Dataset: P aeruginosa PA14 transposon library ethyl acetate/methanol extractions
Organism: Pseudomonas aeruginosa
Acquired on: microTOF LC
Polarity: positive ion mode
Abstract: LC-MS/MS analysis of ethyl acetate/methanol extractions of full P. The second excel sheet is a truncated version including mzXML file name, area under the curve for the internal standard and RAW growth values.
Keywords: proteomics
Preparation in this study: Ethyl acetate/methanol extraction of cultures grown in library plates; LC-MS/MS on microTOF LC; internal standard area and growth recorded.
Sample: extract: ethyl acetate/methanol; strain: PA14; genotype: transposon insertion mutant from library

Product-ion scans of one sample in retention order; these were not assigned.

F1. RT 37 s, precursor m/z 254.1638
98.057 (7), 99.058 (4), 122.097 (4), 125.070 (17), 154.073 (6), 167.119 (27), 194.135 (5), 195.114 (100), 196.114 (11), 234.950 (4), 254.165 (5)

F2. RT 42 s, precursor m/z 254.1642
98.059 (13), 125.069 (16), 150.086 (3), 167.118 (14), 194.130 (9), 195.113 (100), 196.116 (17)

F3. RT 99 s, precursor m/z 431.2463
70.062 (12), 86.094 (17), 98.059 (11), 142.125 (7), 171.041 (7), 185.095 (8), 187.149 (12), 188.155 (10), 191.122 (9), 197.116 (12), 199.072 (10), 212.103 (8), 212.186 (11), 215.140 (7), 217.117 (100), 218.127 (11), 228.177 (8), 245.108 (10), 293.096 (9), 332.147 (10), 412.027 (9), 415.853 (9)

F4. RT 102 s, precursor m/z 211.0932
83.054 (9), 110.073 (9), 130.069 (6), 140.069 (6), 142.980 (15), 154.078 (7), 155.072 (5), 155.148 (9), 156.063 (7), 162.092 (9), 167.059 (10), 168.068 (100), 168.964 (8), 169.071 (16), 181.079 (6), 182.084 (20), 183.090 (43), 184.094 (7), 194.120 (7), 196.063 (57), 197.071 (17), 198.069 (9)

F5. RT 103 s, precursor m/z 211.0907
70.066 (9), 71.067 (10), 72.043 (10), 83.054 (19), 84.079 (11), 95.059 (11), 109.990 (8), 129.068 (10), 142.980 (9), 154.071 (17), 162.108 (6), 168.069 (100), 169.069 (32), 179.061 (8), 181.074 (6), 182.085 (13), 183.093 (73), 184.094 (22), 193.074 (7), 194.050 (8), 196.064 (38), 197.065 (7)

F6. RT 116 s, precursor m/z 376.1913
125.072 (24), 136.077 (16), 153.102 (55), 155.076 (10), 159.088 (13), 164.083 (10), 176.089 (11), 181.098 (14), 183.076 (16), 217.101 (19), 218.088 (13), 229.158 (100), 230.159 (11), 233.131 (31), 239.140 (58), 240.137 (17), 249.036 (11), 282.179 (10), 294.186 (13), 295.175 (15), 312.194 (87), 313.191 (25)

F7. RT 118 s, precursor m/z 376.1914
116.071 (18), 125.072 (17), 136.077 (55), 153.110 (26), 155.088 (31), 181.094 (42), 183.070 (15), 183.158 (14), 227.117 (17), 229.155 (65), 230.158 (16), 233.132 (30), 239.154 (14), 240.145 (14), 243.087 (10), 267.139 (20), 279.140 (10), 294.170 (11), 312.192 (100), 313.195 (16), 319.154 (10), 358.183 (11)

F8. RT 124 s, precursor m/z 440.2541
98.058 (7), 167.080 (7), 169.144 (6), 171.077 (20), 183.148 (23), 184.107 (29), 195.075 (29), 196.060 (45), 210.158 (8), 211.142 (17), 212.101 (100), 213.104 (24), 229.154 (33), 230.114 (31), 231.130 (9), 235.104 (7), 256.125 (6), 310.144 (20), 325.194 (8), 327.169 (19), 359.225 (7), 440.253 (7)

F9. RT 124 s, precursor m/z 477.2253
84.044 (13), 98.059 (11), 110.074 (12), 116.068 (10), 150.054 (17), 151.063 (25), 157.096 (22), 158.100 (13), 160.038 (10), 168.065 (21), 185.092 (13), 188.042 (12), 197.133 (14), 214.052 (36), 215.056 (18), 228.134 (9), 229.153 (100), 230.156 (21), 237.127 (19), 249.091 (14), 266.180 (10), 378.129 (37)

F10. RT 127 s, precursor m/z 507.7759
72.081 (12), 84.042 (12), 180.120 (15), 191.083 (22), 217.119 (100), 218.128 (15), 223.122 (12), 225.133 (14), 235.120 (19), 237.112 (15), 239.148 (12), 249.102 (15), 266.118 (21), 314.169 (50), 327.147 (12), 345.164 (27), 346.154 (25), 363.185 (18), 364.183 (13), 446.201 (13), 473.231 (16), 474.198 (40)

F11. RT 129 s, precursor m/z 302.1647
70.065 (51), 71.069 (10), 72.080 (12), 84.044 (41), 98.060 (16), 107.048 (14), 111.089 (10), 115.090 (11), 126.052 (13), 130.051 (25), 136.075 (55), 137.076 (13), 147.078 (31), 158.064 (10), 169.133 (100), 176.105 (10), 197.131 (35), 227.104 (51), 233.127 (45), 234.135 (14), 244.128 (40), 261.131 (24)

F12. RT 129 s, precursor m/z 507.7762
70.064 (25), 110.070 (18), 155.091 (24), 199.104 (15), 208.106 (19), 217.119 (100), 237.112 (15), 246.122 (16), 248.112 (15), 263.134 (15), 266.124 (50), 295.144 (17), 314.171 (73), 320.168 (18), 339.196 (17), 345.167 (21), 346.143 (26), 363.177 (47), 446.212 (22), 473.232 (20), 474.208 (15), 475.220 (17)
